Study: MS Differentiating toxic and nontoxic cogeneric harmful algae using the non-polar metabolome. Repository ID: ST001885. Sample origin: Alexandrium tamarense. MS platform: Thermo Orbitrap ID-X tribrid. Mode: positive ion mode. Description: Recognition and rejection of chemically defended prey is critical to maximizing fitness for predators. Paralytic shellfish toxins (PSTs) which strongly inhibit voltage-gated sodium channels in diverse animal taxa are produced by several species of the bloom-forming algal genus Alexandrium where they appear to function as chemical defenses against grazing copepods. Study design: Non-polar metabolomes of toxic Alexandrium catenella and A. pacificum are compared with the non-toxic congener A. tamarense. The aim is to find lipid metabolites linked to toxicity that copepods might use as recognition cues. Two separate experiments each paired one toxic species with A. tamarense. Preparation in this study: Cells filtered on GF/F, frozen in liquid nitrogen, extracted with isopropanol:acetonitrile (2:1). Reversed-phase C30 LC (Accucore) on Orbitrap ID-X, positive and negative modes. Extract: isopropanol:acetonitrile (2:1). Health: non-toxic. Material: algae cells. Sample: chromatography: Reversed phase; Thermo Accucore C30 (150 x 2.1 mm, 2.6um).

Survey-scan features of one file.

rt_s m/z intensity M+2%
405 1001.540 3.3e5 -
406 812.698 2.1e6 -
406 1218.860 1.7e6 37
406 950.802 1.3e6 -
406 1047.818 8.2e5 31
406 1777.356 8.1e5 -
406 1780.365 5.7e5 -
406 1382.929 1.9e6 41
406 1150.886 1.3e6 31
406 1099.742 7.0e5 -
407 870.661 1.1e6 34
407 1118.829 5.9e5 -
407 938.723 5.2e5 -
407 804.672 3.7e5 -
407 1747.288 3.6e5 -
407 714.603 2.9e6 12
407 900.729 1.2e6 -
407 834.713 1.1e6 31
407 1120.799 7.9e5 -
407 953.606 6.8e5 -
407 1828.375 6.6e5 -
407 1797.304 6.2e5 -
407 1246.849 6.0e5 -
407 1802.259 4.9e5 73
407 844.645 4.1e5 -
407 950.781 3.2e5 -
407 810.640 3.2e5 -
408 918.740 1.6e6 17
408 858.661 1.5e6 -
408 978.755 1.1e6 -
408 1847.319 1.1e6 85
408 988.818 1.0e6 -
408 880.703 9.6e5 -
408 479.392 9.6e5 -
408 856.703 7.0e5 -
408 992.770 7.0e5 -
408 1852.274 6.6e5 51
408 1518.421 4.2e5 -
408 1332.913 3.6e5 -
408 740.640 3.5e5 -
408 1192.933 1.4e6 38
408 508.545 1.4e6 -
408 1014.833 1.4e6 23
408 988.739 1.1e6 -
408 647.459 9.0e5 -
408 1028.849 7.8e5 26
408 974.723 6.8e5 -
408 173.448 6.7e5 -
408 916.752 6.2e5 -
408 946.692 5.5e5 -
408 1460.976 4.1e5 -
408 917.725 3.5e5 -
408 974.745 3.2e5 -
409 959.687 2.6e6 19
409 914.746 2.1e6 -
409 944.755 1.6e6 19
409 854.745 1.4e6 23
409 1061.834 9.2e5 40
409 907.722 7.0e5 -
409 913.632 5.8e5 -
409 924.729 4.4e5 -
409 372.319 4.2e5 -
409 595.650 4.1e5 -
409 1171.739 4.0e5 -
409 776.640 3.6e5 -
409 848.698 3.3e5 -
409 974.781 3.3e5 -
409 1149.758 3.1e6 34
409 917.579 1.6e6 18
409 847.646 7.9e5 -
409 680.480 4.0e5 -
409 1000.796 3.8e5 -
410 930.719 2.8e6 -
410 950.744 2.4e6 -
410 1064.849 2.0e6 23
410 884.734 1.5e6 -
410 392.288 1.3e6 -
410 1078.865 1.2e6 30
410 1006.807 4.0e5 -
410 1214.894 3.7e5 -
410 1090.864 3.4e5 -
410 1216.065 3.1e6 33
410 994.771 2.8e6 25
410 1211.110 1.1e6 35
410 579.535 9.3e5 -
410 891.527 6.5e5 -
410 1049.727 5.5e5 -
410 955.700 3.9e5 -
411 687.515 3.6e5 -
411 905.606 3.4e5 -
411 1021.305 3.2e5 -
412 1070.787 3.0e6 25
412 624.677 2.4e6 -
412 1000.760 1.8e6 25
412 934.749 1.8e6 -
412 638.692 1.5e6 -
412 1007.289 1.3e6 60
412 1176.901 1.0e6 -
412 896.677 6.9e5 -
412 1486.170 6.7e5 -
